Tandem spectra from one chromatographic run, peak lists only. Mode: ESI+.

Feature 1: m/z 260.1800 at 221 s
mz	Relative intensity
74.958	2.0
93.067	2.6
120.072	2.0
129.041	2.0
130.067	4.6
146.063	9.7
147.073	29.1
158.066	10.0
159.070	57.2
160.073	4.8
162.057	21.2
172.075	13.7
173.083	8.4
174.055	5.0
175.065	100.0
176.068	10.8
177.059	2.3
183.066	6.0
184.077	11.4
185.089	4.0
186.091	15.9
187.063	2.2
188.073	15.2
189.080	6.9
198.089	9.0
199.101	4.5
200.108	3.5
242.160	4.3
258.149	10.1

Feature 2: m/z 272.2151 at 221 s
mz	Relative intensity
95.086	8.3
112.013	7.4
159.069	44.5
160.062	6.3
162.060	10.3
168.095	8.8
172.078	87.7
173.091	11.1
175.063	7.1
184.076	23.9
185.082	24.8
186.085	9.1
198.094	7.1
198.972	10.0
199.151	8.8
200.106	9.1
201.117	6.6
211.155	8.5
216.046	8.5
220.755	7.1
229.100	9.1
238.032	6.0
270.184	100.0

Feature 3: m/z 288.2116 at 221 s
mz	Relative intensity
130.027	12.8
132.055	11.3
133.053	10.3
145.054	11.8
147.064	29.1
158.058	36.0
159.075	100.0
160.074	14.3
162.063	11.3
164.062	12.8
171.075	15.3
172.076	21.7
174.089	14.8
175.067	23.6
177.062	13.3
184.085	10.3
186.079	26.6
187.839	21.7
188.076	21.7
192.065	13.3
198.100	43.8
201.072	10.3
202.094	13.3
214.120	13.3
240.148	6.4
270.186	38.9
272.199	11.8
286.181	71.4

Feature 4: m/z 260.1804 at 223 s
mz	Relative intensity
116.048	2.1
130.063	2.3
143.076	2.2
144.047	6.8
145.057	3.0
146.064	9.6
147.068	17.9
158.065	10.6
159.070	77.4
160.073	13.6
162.057	23.2
163.059	2.7
172.080	21.5
173.083	9.2
174.059	4.9
175.065	100.0
176.069	15.3
183.068	6.2
184.075	8.1
185.089	3.6
186.091	19.0
187.071	7.3
188.073	26.4
189.078	4.5
190.088	3.1
197.079	2.3
198.095	3.6
200.109	3.0
201.117	2.6
202.094	2.3
204.111	2.2
209.897	2.2
214.124	2.2
233.024	2.2
242.164	2.3
258.163	5.2

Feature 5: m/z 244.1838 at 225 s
mz	Relative intensity
120.051	4.3
132.070	8.1
134.100	5.2
145.054	10.4
147.064	5.8
158.058	8.3
159.071	100.0
160.075	9.5
170.059	7.0
172.079	61.7
173.084	6.8
175.058	5.2
184.077	9.3
185.084	13.7
186.050	4.8
213.086	4.6
214.801	5.6
242.158	11.4

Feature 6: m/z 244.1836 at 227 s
mz	Relative intensity
95.086	8.7
104.051	7.6
120.044	5.5
130.067	9.5
136.040	5.3
147.072	7.6
158.060	5.5
159.069	100.0
160.070	8.7
172.076	53.4
174.081	5.3
175.058	11.1
184.077	27.1
185.088	8.7
186.097	12.4
188.067	7.6
189.082	5.5
190.082	6.1
197.061	8.4
198.091	6.1
208.091	5.5
214.101	6.3
215.128	8.4
242.160	31.6

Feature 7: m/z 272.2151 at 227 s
mz	Relative intensity
120.044	8.0
144.065	7.1
145.059	7.5
147.072	6.4
157.060	7.5
159.070	87.3
160.075	25.9
161.075	6.1
167.921	7.5
168.079	8.5
169.080	4.7
171.041	4.7
172.078	84.3
173.078	15.1
174.081	4.9
175.063	8.7
184.078	100.0
185.083	9.9
186.090	40.9
187.106	9.4
198.092	6.8
202.113	7.3
209.990	5.9
214.129	4.9
270.188	88.0

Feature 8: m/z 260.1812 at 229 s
mz	Relative intensity
130.066	3.4
144.049	2.4
146.063	5.6
147.069	9.0
158.064	11.2
159.071	100.0
160.073	11.4
162.058	24.3
163.055	4.0
172.080	19.6
173.084	8.1
174.059	3.5
175.065	65.8
176.069	8.1
183.067	4.0
184.077	5.5
185.092	2.7
186.091	23.5
187.100	3.6
188.074	13.3
189.076	3.5
198.095	2.7
202.085	4.4
214.126	2.4
242.152	2.5
243.156	2.2
258.161	5.3

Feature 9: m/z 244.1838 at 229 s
mz	Relative intensity
120.044	6.9
130.070	8.0
131.061	6.2
147.071	5.6
154.079	7.3
156.087	5.6
158.060	6.7
159.072	100.0
160.069	11.4
160.812	5.8
168.086	8.4
172.081	29.1
173.084	11.4
174.055	6.9
175.064	10.8
176.070	20.3
184.071	13.6
185.089	6.5
186.086	5.8
199.097	5.6
200.078	6.7
209.076	5.2
242.153	20.0

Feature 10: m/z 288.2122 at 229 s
mz	Relative intensity
132.048	5.0
146.065	4.3
147.071	8.8
154.063	5.3
155.093	4.4
156.087	6.5
158.060	15.0
159.068	45.6
161.078	10.0
162.057	11.0
163.075	3.4
168.079	4.6
172.078	20.3
173.079	3.8
175.065	43.1
176.070	4.0
183.070	4.1
184.076	20.7
184.153	5.1
185.084	6.8
186.068	9.6
187.058	5.0
188.074	15.3
189.086	4.4
197.105	3.7
198.091	26.9
200.096	8.1
202.085	6.3
210.091	3.8
214.129	3.8
229.177	3.7
268.174	4.6
270.187	100.0
271.187	16.5
272.195	6.3
286.179	39.8

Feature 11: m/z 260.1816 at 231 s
mz	Relative intensity
130.066	4.8
144.048	4.8
146.063	9.4
147.070	14.8
158.063	13.5
159.071	100.0
160.073	8.1
162.058	28.0
172.080	15.6
173.081	5.9
174.057	3.1
175.066	73.1
176.069	8.6
184.077	7.7
185.081	2.7
186.093	25.6
187.095	3.5
188.072	14.9
189.076	3.5
198.094	5.0
200.109	5.0
214.123	3.1
258.156	2.6

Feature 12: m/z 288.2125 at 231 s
mz	Relative intensity
121.031	4.5
146.053	4.6
148.078	4.2
158.059	13.0
159.071	86.7
159.152	5.4
160.079	11.8
161.087	3.7
162.057	17.7
171.066	4.8
172.079	28.5
173.082	8.0
174.055	7.7
175.065	28.2
183.066	15.6
184.078	35.2
185.084	9.6
186.067	7.2
188.072	8.9
189.082	5.2
198.093	11.8
199.095	7.3
200.093	9.4
202.086	7.7
206.073	4.8
212.134	3.8
228.136	4.2
229.138	4.9
240.137	5.2
255.165	4.5
257.133	5.1
258.146	4.6
270.188	100.0
271.188	21.1
272.174	5.1
286.177	31.3

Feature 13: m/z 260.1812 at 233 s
mz	Relative intensity
130.065	4.4
144.046	2.2
146.062	16.1
147.070	19.3
158.062	14.9
159.070	77.7
160.075	8.3
162.058	14.4
163.060	2.6
172.078	23.9
173.083	3.0
174.058	2.4
175.065	100.0
176.071	14.5
177.072	2.4
183.070	6.5
184.078	8.8
185.081	3.9
186.093	24.6
187.099	3.1
188.074	16.9
189.081	3.8
198.092	10.2
199.096	2.7
200.112	4.4
202.097	4.2
258.153	7.5

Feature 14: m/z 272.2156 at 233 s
mz	Relative intensity
130.064	14.0
132.048	4.7
146.053	7.1
147.064	6.3
159.007	3.8
159.070	92.9
160.074	20.3
168.084	7.1
172.077	89.1
173.084	11.7
174.055	7.3
175.064	15.0
176.071	5.5
178.056	4.3
183.066	5.3
184.076	95.5
185.084	43.1
186.093	28.7
188.076	6.1
195.098	3.8
198.092	9.7
199.098	7.7
242.150	4.1
270.190	100.0

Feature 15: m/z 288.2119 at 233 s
mz	Relative intensity
120.044	11.5
128.072	11.9
129.070	8.8
130.082	10.0
146.065	15.4
147.072	8.5
153.076	14.6
158.062	31.9
159.072	36.1
160.084	34.2
161.096	11.2
162.057	17.7
172.077	74.2
173.085	12.3
175.063	60.0
176.076	14.2
183.067	11.9
184.080	46.1
185.091	13.1
186.066	10.0
188.070	18.5
189.082	9.6
191.156	10.8
196.087	8.5
198.095	60.4
199.099	28.5
200.093	10.4
201.081	21.9
202.098	14.6
212.120	13.8
214.094	13.8
226.129	8.5
240.131	10.0
254.149	26.5
270.188	31.1
286.182	100.0

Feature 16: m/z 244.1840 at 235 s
mz	Relative intensity
130.069	4.7
131.047	2.3
145.055	2.5
159.071	100.0
160.074	9.9
168.083	6.9
172.078	47.3
173.084	6.3
174.094	2.2
175.064	4.3
184.078	44.6
185.084	22.7
198.099	4.1
242.158	36.7

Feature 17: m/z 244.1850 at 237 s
mz	Relative intensity
130.067	2.3
158.060	2.9
159.071	100.0
160.074	11.2
172.078	35.7
173.083	6.8
184.079	3.9
186.059	5.0
242.160	2.2

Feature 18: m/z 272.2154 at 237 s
mz	Relative intensity
119.089	4.5
130.069	5.9
144.054	4.6
146.061	8.9
156.079	4.5
159.071	100.0
160.079	15.1
161.128	3.0
162.108	3.2
166.101	4.4
168.078	11.5
172.079	38.2
173.087	4.4
174.081	4.1
175.064	20.2
177.045	4.2
183.060	2.5
184.080	59.1
185.085	38.7
186.090	13.1
188.078	7.4
189.082	3.9
190.056	3.2
191.147	4.1
198.096	4.8
199.093	2.6
200.124	2.9
202.085	3.0
212.119	3.5
214.120	5.1
242.160	3.0
243.173	3.8
252.201	3.9
265.033	4.4
270.187	87.7

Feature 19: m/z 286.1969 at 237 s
mz	Relative intensity
84.967	11.6
117.067	9.1
129.077	10.9
130.063	16.0
146.061	37.5
147.067	25.8
156.079	14.2
158.069	43.3
159.070	97.1
160.080	16.0
162.060	23.6
167.072	9.1
172.083	22.9
174.060	16.4
175.065	100.0
176.070	12.0
183.076	13.5
184.081	14.9
185.093	10.2
186.060	41.8
187.141	10.2
188.068	41.8
196.079	10.5
197.016	10.5
198.092	81.0
199.099	32.7
200.090	11.6
202.094	15.3
212.110	18.2
228.136	12.4
241.249	11.6
242.150	13.8
253.183	10.5
270.189	12.0
271.169	9.5
284.206	18.9

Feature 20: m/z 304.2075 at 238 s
mz	Relative intensity
130.066	5.9
132.048	4.3
146.069	4.3
148.071	3.7
158.059	7.7
159.072	24.0
160.071	18.7
162.063	11.0
168.078	6.1
170.059	7.9
172.068	3.7
175.066	4.1
176.073	15.4
184.081	14.6
185.089	7.9
186.082	6.1
187.054	5.5
188.075	5.3
198.096	15.4
212.105	5.5
230.124	3.7
240.161	5.1
258.157	4.5
283.202	5.7
286.183	100.0
287.191	24.6
302.243	5.1

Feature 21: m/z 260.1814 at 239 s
mz	Relative intensity
144.048	2.2
146.062	11.6
147.070	22.4
158.063	11.0
159.070	58.2
160.075	7.3
162.058	13.5
172.079	18.4
173.083	4.9
174.059	2.8
175.065	100.0
176.069	14.3
186.093	26.0
187.091	2.2
188.073	17.7
189.076	2.6
200.106	2.8

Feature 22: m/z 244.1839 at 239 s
mz	Relative intensity
117.064	6.6
120.044	8.2
130.066	5.7
146.059	6.6
158.052	5.4
159.073	100.0
161.064	7.5
172.080	24.5
173.087	6.8
175.063	6.3
184.076	4.8
186.061	19.3
200.079	7.7
202.103	6.3
230.123	5.0

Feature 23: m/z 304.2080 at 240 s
mz	Relative intensity
103.046	2.8
117.060	3.0
132.085	3.1
144.042	2.4
152.950	3.2
156.039	2.9
159.070	23.4
160.074	5.6
161.079	4.7
162.058	7.3
163.059	3.2
172.080	3.2
173.081	3.6
174.055	3.7
175.063	9.1
175.994	3.6
176.066	4.6
180.085	2.5
183.070	4.8
184.079	9.3
185.080	3.3
188.084	3.4
189.082	2.9
197.088	3.1
198.095	6.8
199.100	4.1
202.086	7.1
212.101	3.4
226.121	3.4
231.120	3.1
250.160	2.8
252.160	3.9
268.175	4.8
286.184	100.0
287.188	25.7
302.179	6.2

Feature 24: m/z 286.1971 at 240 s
mz	Relative intensity
67.925	13.4
92.059	10.3
133.053	25.2
135.112	14.1
145.053	9.9
145.991	10.3
147.070	29.4
155.077	11.5
158.062	52.7
159.071	100.0
160.077	18.3
162.058	28.2
168.086	9.5
170.100	11.8
172.077	57.2
174.054	34.0
175.065	60.3
176.073	10.3
183.074	20.6
184.078	51.9
185.084	24.4
186.074	16.8
187.098	10.7
188.066	32.5
197.097	9.2
198.093	45.1
199.106	20.6
200.066	13.7
212.104	22.1
214.128	9.2
226.116	22.1
234.905	18.7
240.161	9.5
241.189	11.1
243.183	9.9
284.204	14.5

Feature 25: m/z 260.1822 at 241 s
mz	Relative intensity
130.067	3.5
144.047	2.7
145.055	2.0
146.062	5.2
147.070	13.0
158.062	14.0
159.071	100.0
160.072	7.9
162.057	18.3
163.061	3.1
172.078	24.4
173.084	4.0
175.066	55.5
176.071	9.5
186.093	32.0
187.095	3.2
188.074	10.4
200.110	2.6
214.124	3.0
242.157	2.9

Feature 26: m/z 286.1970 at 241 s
mz	Relative intensity
92.053	8.4
97.104	11.2
132.043	11.6
145.053	10.2
146.058	35.1
147.064	8.4
156.087	8.4
158.068	9.5
159.070	100.0
160.081	17.2
172.080	39.3
174.076	6.7
175.065	61.4
175.842	7.4
176.066	20.0
183.070	20.7
184.076	48.8
185.086	15.4
186.069	22.8
188.070	11.9
198.094	53.3
199.088	11.6
200.112	7.4
201.080	7.7
202.094	11.9
211.099	8.1
212.108	12.6
214.123	9.1
222.092	6.7
225.056	7.7
226.134	7.0
240.236	16.1
268.188	11.2
270.193	7.4
284.214	5.6

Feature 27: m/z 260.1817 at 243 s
mz	Relative intensity
130.066	3.5
146.063	9.1
147.070	18.1
158.062	16.9
159.070	86.9
160.074	9.1
162.057	25.4
172.078	27.3
173.082	4.5
174.057	2.3
175.065	100.0
176.072	14.0
186.092	40.7
187.096	9.5
188.072	15.2
189.079	4.7
200.107	3.5
214.121	4.5
242.155	2.1
258.164	2.9

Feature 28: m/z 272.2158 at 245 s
mz	Relative intensity
120.051	4.3
120.982	2.2
135.068	2.4
144.088	2.3
146.065	4.0
154.071	2.1
158.057	2.6
159.070	100.0
160.078	18.6
161.079	5.4
162.057	4.8
168.083	8.9
169.091	3.0
170.062	4.4
172.079	72.8
173.086	12.6
174.081	2.1
175.064	4.5
177.045	2.7
183.066	5.6
184.079	77.9
185.084	27.8
186.091	19.2
187.097	2.2
189.073	2.7
198.091	5.9
199.102	5.7
200.104	2.9
201.099	2.3
202.084	2.1
210.091	2.3
214.129	5.1
270.187	84.4

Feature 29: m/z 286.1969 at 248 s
mz	Relative intensity
85.043	4.2
130.066	7.8
132.048	6.4
133.085	4.4
144.036	4.2
146.064	9.1
147.072	3.9
158.062	20.3
159.072	100.0
160.081	18.5
162.056	29.3
163.060	4.8
170.059	7.7
172.080	9.3
173.077	8.3
174.058	7.8
175.064	61.3
177.054	4.4
183.070	11.5
184.079	39.5
185.084	15.8
186.065	21.9
188.073	32.7
196.078	10.7
198.094	63.0
199.101	5.7
200.072	13.6
202.090	7.4
210.092	7.4
212.110	8.1
214.098	5.9
225.152	4.3
240.139	10.4
241.137	3.9
270.194	8.3
284.208	11.1

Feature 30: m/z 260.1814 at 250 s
mz	Relative intensity
133.054	3.2
146.062	15.4
147.070	18.8
175.067	100.0
176.069	12.3
186.058	2.9
188.074	16.2
189.079	4.1

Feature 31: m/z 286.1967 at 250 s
mz	Relative intensity
110.072	6.7
118.111	5.5
120.051	4.4
141.059	5.2
146.059	6.2
147.072	15.5
154.063	8.3
158.062	27.8
159.070	94.3
160.074	5.2
162.058	18.4
169.088	4.4
172.081	28.5
173.085	14.7
174.056	10.3
175.064	36.3
176.076	9.6
183.069	12.6
184.078	63.4
185.084	11.4
186.082	19.9
188.073	36.1
189.082	4.9
196.071	13.7
197.088	4.4
198.095	100.0
199.098	13.2
200.073	16.2
202.086	7.7
214.122	6.1
226.136	6.7
231.780	5.8
240.139	15.3
254.161	4.9
270.185	4.4
284.209	8.0

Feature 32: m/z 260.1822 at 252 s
mz	Relative intensity
146.062	11.7
147.071	18.7
175.067	100.0
176.069	10.3
188.074	18.8
189.079	4.2

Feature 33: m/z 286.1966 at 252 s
mz	Relative intensity
128.051	4.6
130.069	6.6
131.076	3.8
142.068	5.1
145.072	6.6
146.064	10.3
158.060	23.9
159.071	100.0
160.077	10.7
162.057	10.9
163.059	12.7
170.101	4.0
171.073	4.3
172.077	28.2
174.059	8.1
175.064	30.1
176.068	4.5
183.069	7.2
184.080	36.4
185.082	15.1
186.064	34.5
188.070	10.7
197.085	6.2
198.094	67.3
199.097	18.0
200.100	6.1
202.097	10.2
212.105	9.7
217.031	4.1
226.126	6.8
240.138	10.9
241.157	3.7
262.280	3.7
268.176	7.3
272.809	5.0
284.197	13.6

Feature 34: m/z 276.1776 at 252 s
mz	Relative intensity
102.033	4.8
122.064	2.5
130.027	2.6
137.061	4.8
146.061	5.9
147.069	6.7
158.052	4.6
159.071	15.3
160.070	4.7
162.060	4.1
170.059	4.2
172.078	14.0
174.089	2.7
175.066	50.2
176.077	2.9
186.096	10.1
188.076	14.6
190.030	3.7
200.106	3.1
202.090	3.7
203.093	3.7
214.111	2.7
235.179	4.6
256.164	5.1
257.175	3.4
258.147	3.8
273.202	6.4
274.182	100.0
276.175	6.0

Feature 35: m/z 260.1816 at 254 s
mz	Relative intensity
146.063	11.4
147.071	17.4
175.066	100.0
176.070	11.6
186.058	2.4
188.074	20.4
189.078	4.0

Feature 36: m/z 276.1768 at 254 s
mz	Relative intensity
97.098	4.8
107.057	2.4
116.055	2.8
136.934	3.4
146.061	9.9
147.070	7.4
149.049	4.0
158.068	3.6
159.070	17.6
160.074	3.3
162.060	8.7
163.088	5.0
172.076	5.3
173.081	4.0
174.082	4.8
175.066	77.5
176.073	13.5
177.070	4.8
178.058	3.5
185.020	4.4
186.088	2.6
187.102	2.8
188.073	32.0
189.082	3.3
190.082	3.1
200.106	3.1
202.083	8.7
204.111	2.8
217.040	2.6
226.090	2.6
235.120	2.5
242.160	2.6
244.168	2.9
256.180	3.4
273.209	11.4
274.187	100.0

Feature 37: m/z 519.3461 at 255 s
mz	Relative intensity
214.923	3.2
257.164	5.1
258.159	3.5
259.154	10.2
260.165	100.0
261.169	19.9
262.168	5.8
270.183	3.2
272.136	2.9
277.174	5.1
288.201	3.9
316.170	3.6
335.240	3.8
344.097	3.6
365.087	2.9
390.178	2.8
401.208	2.9
448.458	6.8
475.151	3.1
511.427	3.2

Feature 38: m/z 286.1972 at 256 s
mz	Relative intensity
120.055	5.8
129.076	8.9
130.069	12.2
132.049	6.1
144.045	7.4
146.059	15.9
147.073	13.3
155.077	4.6
156.084	5.1
158.062	31.7
159.070	79.9
160.077	29.6
162.057	18.5
170.068	4.3
172.079	24.1
174.060	10.6
175.067	47.9
176.073	13.6
183.070	22.1
184.077	95.0
185.084	30.0
186.080	20.8
188.072	27.1
189.075	4.7
198.092	100.0
199.096	40.1
200.080	6.9
201.080	12.7
202.090	9.1
212.110	17.3
214.122	4.2
226.130	12.7
240.138	6.9
241.149	4.5
268.171	7.6
284.201	9.4

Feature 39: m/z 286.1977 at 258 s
mz	Relative intensity
116.054	5.5
130.063	6.4
146.061	24.2
147.068	5.8
156.080	6.3
158.063	23.2
159.071	100.0
160.078	14.1
162.056	24.7
168.086	7.3
169.088	4.6
171.070	7.7
172.077	42.4
173.084	4.5
174.057	12.8
175.064	32.3
176.073	10.7
183.069	29.1
184.078	74.9
185.082	22.4
186.065	21.6
187.065	4.1
188.074	21.5
189.080	7.6
196.074	4.6
198.094	90.8
199.099	26.4
201.080	5.3
202.089	10.3
212.108	21.3
226.127	8.4
227.126	4.2
240.144	13.7
254.158	4.2
268.174	9.1
284.202	10.6

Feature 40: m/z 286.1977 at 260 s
mz	Relative intensity
130.068	5.6
144.048	3.6
146.059	16.6
147.074	6.0
156.081	7.9
158.065	18.5
159.069	100.0
160.075	17.9
162.059	25.4
171.071	7.5
172.078	40.2
173.082	6.3
174.059	8.1
175.067	33.4
176.075	6.2
180.081	3.6
183.069	15.9
184.078	66.0
185.085	12.6
186.067	27.5
187.091	3.9
188.073	14.5
189.083	7.9
196.073	7.5
198.094	59.3
199.097	16.8
200.087	4.8
201.110	4.7
202.087	7.0
212.109	12.6
214.124	4.4
226.124	4.7
240.141	12.6
269.175	3.8
270.187	9.1
284.203	21.7

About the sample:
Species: Pseudomonas aeruginosa
Mass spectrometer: microTOF LC
Preparation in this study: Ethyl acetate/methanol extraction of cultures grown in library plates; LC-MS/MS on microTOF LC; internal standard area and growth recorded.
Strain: PA14
Genotype: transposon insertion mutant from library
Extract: ethyl acetate/methanol
Title: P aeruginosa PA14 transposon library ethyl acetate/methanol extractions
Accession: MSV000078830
